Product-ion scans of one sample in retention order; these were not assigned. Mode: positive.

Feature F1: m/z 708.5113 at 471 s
strong (>30%): 327.0782 383.1426 384.1461 439.2042 495.2669 551.3295 607.3898
medium (5-30%): 440.2087 496.2730 663.4567

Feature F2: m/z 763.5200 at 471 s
strong (>30%): 184.0757
medium (5-30%): 86.0992 101.0733 125.0023
weak (<5%): 185.0809 760.5891

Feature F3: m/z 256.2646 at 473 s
strong (>30%): 256.2658
medium (5-30%): 85.0683 92.0577 95.0608 174.1266 175.1182 208.8137 238.1198 239.1551
weak (<5%): 173.0690

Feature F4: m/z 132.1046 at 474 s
strong (>30%): 86.0987 121.9685
medium (5-30%): 98.9554 105.0463
weak (<5%): 87.0932

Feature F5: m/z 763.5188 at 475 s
strong (>30%): 101.0733 184.0757
medium (5-30%): 86.0990 125.0025
weak (<5%): 97.0794 102.0749 102.1304 185.0789 760.5906

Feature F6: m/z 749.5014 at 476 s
strong (>30%): 84.0470 87.0582 184.0757 327.0779 383.1426 439.2041 495.2680
medium (5-30%): 83.0634 125.0022 551.3267

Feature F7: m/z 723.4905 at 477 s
strong (>30%): 327.0798 383.1414 439.2041 495.2660 551.3275 607.3937 685.4352 686.4407
medium (5-30%): 251.0484 663.4531

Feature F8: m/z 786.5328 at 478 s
strong (>30%): 124.0889 184.0756
medium (5-30%): 86.0995 125.0018 125.0859 185.0789
weak (<5%): 123.0578 123.0931 383.1470 495.2670

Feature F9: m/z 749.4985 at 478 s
strong (>30%): 87.0579 184.0757
medium (5-30%): 83.0621 84.0472 86.0993 125.0001 327.0822 383.1377 439.2010 495.2701

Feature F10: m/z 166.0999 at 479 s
strong (>30%): 124.0890
medium (5-30%): 83.0645 84.0469 125.0889 148.0872 166.0985
weak (<5%): 92.0543 103.0631 108.0667 150.0692

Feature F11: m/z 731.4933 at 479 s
strong (>30%): 184.0757 339.2894 686.4427 687.4445
medium (5-30%): 81.0728 83.0888 86.0996 93.0724 95.0872 340.2932

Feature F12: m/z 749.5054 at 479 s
strong (>30%): 87.0581 184.0755
medium (5-30%): 83.0641 84.0469 86.0998 125.0023 327.0824 383.1411 439.2034 495.2687

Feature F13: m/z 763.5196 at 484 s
strong (>30%): 101.0733 184.0759
medium (5-30%): 86.0993 125.0025
weak (<5%): 87.1028 104.1096 143.0123 185.0786

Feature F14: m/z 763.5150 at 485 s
strong (>30%): 101.0736 184.0749
medium (5-30%): 86.0991 125.0022 185.0786
weak (<5%): 98.9860 102.1295 143.0126 760.5811

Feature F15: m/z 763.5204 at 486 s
strong (>30%): 101.0734 184.0750
medium (5-30%): 86.0985 125.0007 185.0792
weak (<5%): 87.1021 98.9852 104.1108 121.1026

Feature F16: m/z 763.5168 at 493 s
strong (>30%): 101.0734 184.0755
medium (5-30%): 86.0995 125.0012 185.0795
weak (<5%): 87.1042 91.0566 102.0779 104.1097 143.0130

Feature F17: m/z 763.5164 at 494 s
strong (>30%): 101.0738 184.0748
medium (5-30%): 86.0995 125.0028
weak (<5%): 79.0580 91.0582 166.0686 185.0816 760.5904 761.5837

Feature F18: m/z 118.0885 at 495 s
strong (>30%): 118.0890
medium (5-30%): 91.0567 92.0517 100.1174

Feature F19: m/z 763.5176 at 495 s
strong (>30%): 101.0732 184.0748
medium (5-30%): 86.0992 125.0025
weak (<5%): 185.0779 250.2552 760.5828 760.8279

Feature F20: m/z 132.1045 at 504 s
strong (>30%): 86.1016 121.9689
medium (5-30%): 79.0545 80.9414 90.0588 98.9541 106.0159 115.9662
weak (<5%): 107.0122 129.8343

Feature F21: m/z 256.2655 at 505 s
strong (>30%): 256.2664
medium (5-30%): 87.0445 88.0765 117.0756 119.0617 119.0910 121.1065 135.1208 213.0746 234.0537

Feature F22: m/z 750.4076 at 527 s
strong (>30%): 709.3826 710.3881 711.3814
medium (5-30%): 147.1186 184.0755 219.0935 236.2406 331.1496 693.3506 695.3478

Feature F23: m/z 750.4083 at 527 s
strong (>30%): 709.3804 710.3833 711.3788
medium (5-30%): 184.0763 236.2395 331.1475 333.0689 471.1543 693.3496 712.3877

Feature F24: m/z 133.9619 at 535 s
strong (>30%): 95.0518 123.9657
medium (5-30%): 79.0570 82.9406 110.9150 117.0487 117.9616 122.9663

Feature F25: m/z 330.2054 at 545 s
strong (>30%): 124.0901
medium (5-30%): 83.0624 106.0698 109.1060 118.0739 137.1026 148.0938 165.1148 209.0875 230.1425

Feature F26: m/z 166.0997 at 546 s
strong (>30%): 124.0896
medium (5-30%): 83.0638 84.0474 166.1005
weak (<5%): 84.0667 109.0816 125.0887 126.1411 148.0945

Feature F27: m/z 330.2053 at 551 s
strong (>30%): 83.0629 124.0901 148.0873 165.1159 207.1255
medium (5-30%): 107.0620 125.0729 149.0730 166.0974 172.0878

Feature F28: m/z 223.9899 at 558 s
strong (>30%): 116.9760 124.0897 125.0736 132.9616 155.9758 177.9546
medium (5-30%): 96.9390 114.9512 137.9700 156.9830

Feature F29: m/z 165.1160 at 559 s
strong (>30%): 107.0631 124.0889
medium (5-30%): 83.0636 105.9474 114.9707 118.9695 125.0936 140.9581 147.0876 148.1016

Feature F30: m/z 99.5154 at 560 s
strong (>30%): 96.0115 97.0118
medium (5-30%): 75.0019 88.0104 90.9482 92.9480 95.0143 98.0100
weak (<5%): 96.0811

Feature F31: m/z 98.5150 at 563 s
strong (>30%): 87.0081 90.9501 96.0137
medium (5-30%): 78.0019 84.0039 86.0095 88.0070 93.0117 95.0163 97.0132

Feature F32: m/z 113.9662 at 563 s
strong (>30%): 90.9503 108.9609
medium (5-30%): 91.0025 100.9456 113.9664
weak (<5%): 99.9513 100.0100 108.0167

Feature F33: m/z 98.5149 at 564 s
strong (>30%): 87.0069 96.0129
medium (5-30%): 90.9490 93.0123
weak (<5%): 75.0014 87.1246 94.0079 94.9578 95.0147 97.0140

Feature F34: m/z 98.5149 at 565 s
strong (>30%): 87.0074 90.9512 96.0122
medium (5-30%): 77.0085 84.0048 86.0105 97.0107
weak (<5%): 78.0023 88.0079 93.0117

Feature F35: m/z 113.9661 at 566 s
strong (>30%): 90.9503 108.9603
medium (5-30%): 100.9452 113.9659
weak (<5%): 91.0063 100.0091

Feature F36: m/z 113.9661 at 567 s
strong (>30%): 90.9503 108.9611
medium (5-30%): 100.9460
weak (<5%): 108.0142 113.9665

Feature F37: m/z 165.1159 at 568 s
strong (>30%): 124.0884
medium (5-30%): 83.0644 83.9362 118.9689 119.9576 128.9492 133.9831 136.9512 140.9747 148.0898

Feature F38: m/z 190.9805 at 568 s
strong (>30%): 121.9682
medium (5-30%): 105.9642 115.9439 123.9682 129.9453 131.9601 132.0574 140.0037 150.9355 187.9474

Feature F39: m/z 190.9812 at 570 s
strong (>30%): 121.9684 123.9664
medium (5-30%): 88.9066 105.9648 107.9614 116.9665 121.0837 146.9182 167.9588 173.9720

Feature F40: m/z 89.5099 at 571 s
strong (>30%): 84.0070 87.0068
medium (5-30%): 79.0026

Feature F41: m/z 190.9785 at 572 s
strong (>30%): 121.9696 123.9674
medium (5-30%): 90.9067 98.9713 105.9654 113.9709 117.9636 122.9642 131.9650 167.9631

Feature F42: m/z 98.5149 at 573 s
strong (>30%): 87.0082 90.9516 96.0111
medium (5-30%): 78.0014 85.0044 91.9507 93.0099 95.0159 96.0975 97.0125

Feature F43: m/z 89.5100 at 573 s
strong (>30%): 87.0077
medium (5-30%): 86.0083 86.9324

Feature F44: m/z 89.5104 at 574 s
strong (>30%): 87.0078
medium (5-30%): 75.4999 81.9406 83.5051 84.5055 86.5024

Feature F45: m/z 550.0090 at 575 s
strong (>30%): 90.9502 108.9616 115.9615 133.9728 247.9337
medium (5-30%): 74.9355 92.9492 100.9448 250.9176 321.9330

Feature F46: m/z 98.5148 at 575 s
strong (>30%): 87.0069 90.9504 96.0125
weak (<5%): 84.0055 86.0075 88.9505 93.0092 95.0138 95.8888 97.0113

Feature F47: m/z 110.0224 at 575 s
strong (>30%): 87.0073 96.0122
medium (5-30%): 90.9499 95.0139 97.0122 99.9497 105.0167
weak (<5%): 78.0000 86.0099 87.0595

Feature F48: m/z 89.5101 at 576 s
strong (>30%): 84.0059 87.0072
medium (5-30%): 75.0018 87.0932

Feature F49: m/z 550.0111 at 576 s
strong (>30%): 90.9494 92.9490 115.9624 133.9729 247.9355 299.9321
medium (5-30%): 95.0124 108.9617 321.9328 545.9595

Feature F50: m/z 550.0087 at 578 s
strong (>30%): 90.9496 95.0148 115.9619 133.9721 151.9821 247.9335
medium (5-30%): 74.9358 92.9471 131.9777 185.9491

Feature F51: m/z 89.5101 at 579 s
strong (>30%): 87.0081
medium (5-30%): 75.0015 78.0016

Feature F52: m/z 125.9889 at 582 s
strong (>30%): 84.9626
medium (5-30%): 95.9531 102.9717 120.9830
weak (<5%): 90.9514 92.9501 112.9564 115.9406 116.9777 119.9596

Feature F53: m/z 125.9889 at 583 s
strong (>30%): 84.9627
medium (5-30%): 102.9720
weak (<5%): 74.9758 97.0517 107.9444 115.9438 116.9732 120.9842 121.9542

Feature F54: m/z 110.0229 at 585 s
strong (>30%): 87.0070 96.0116
medium (5-30%): 78.0034 86.0110 90.9501 95.0146 99.9493 105.0160 106.0199
weak (<5%): 102.8505

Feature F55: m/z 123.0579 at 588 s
strong (>30%): 80.0523 90.9510 99.9509 117.9612 123.0577
medium (5-30%): 96.0448 99.0222 100.9446 106.9482 108.9618

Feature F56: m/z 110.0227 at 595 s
strong (>30%): 87.0068 96.0122
medium (5-30%): 86.0090 90.9498 97.0110 99.9499 105.0163
weak (<5%): 87.0670 89.0078 106.0035

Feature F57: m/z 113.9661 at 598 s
strong (>30%): 90.9500 108.9606
medium (5-30%): 91.0054 99.0064 100.0101 100.9448
weak (<5%): 95.0077 102.9478 108.0134 113.9677

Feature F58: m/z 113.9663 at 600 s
strong (>30%): 90.9502
medium (5-30%): 100.9459 108.9606
weak (<5%): 100.0058 113.9674

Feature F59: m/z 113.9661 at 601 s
strong (>30%): 90.9501 108.9611
medium (5-30%): 100.9453
weak (<5%): 108.0142

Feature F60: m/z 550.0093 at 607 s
strong (>30%): 90.9504 92.9488 113.9646 115.9675 131.9762 133.9712 151.9847 227.0149 247.9362 454.9335

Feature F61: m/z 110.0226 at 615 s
strong (>30%): 87.0080 96.0124
medium (5-30%): 79.9481 90.9518 95.0171 95.8595 95.9576 99.9502
weak (<5%): 86.0071 106.1003

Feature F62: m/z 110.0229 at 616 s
strong (>30%): 87.0065 96.0121
medium (5-30%): 78.0018 90.9505 95.0145 97.0157 99.9509 104.0178 105.0157
weak (<5%): 92.0028

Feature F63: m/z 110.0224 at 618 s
strong (>30%): 87.0075 96.0123 99.9505
medium (5-30%): 90.9526 105.0154
weak (<5%): 97.0117

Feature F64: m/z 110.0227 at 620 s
strong (>30%): 87.0080 96.0118
medium (5-30%): 86.0094 86.9873 90.9488 95.0120 97.0121 98.0100 104.9958 105.0221

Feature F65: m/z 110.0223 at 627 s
strong (>30%): 87.0078 96.0132
medium (5-30%): 78.0052 79.0582 82.9500 95.0177 99.9509 105.0160

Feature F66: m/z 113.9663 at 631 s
strong (>30%): 90.9499 108.9617
medium (5-30%): 100.9463
weak (<5%): 88.9544 89.9544 90.8877 91.0362 102.9402 107.9641

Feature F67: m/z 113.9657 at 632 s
strong (>30%): 90.9505 108.9600
medium (5-30%): 100.9441
weak (<5%): 89.9540 108.0119 110.8739 113.9639

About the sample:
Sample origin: Mus musculus
Mass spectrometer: maXis
Preparation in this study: Tissue homogenized with a bead in 50% methanol (aqueous), then 3:1 dichloromethane:methanol (organic). Kinetex C8 column, water/acetonitrile with 0.1% formic acid, maXis Impact HD QTOF, positive mode, data-dependent MS/MS.
Sample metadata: material: ear tissue
Study: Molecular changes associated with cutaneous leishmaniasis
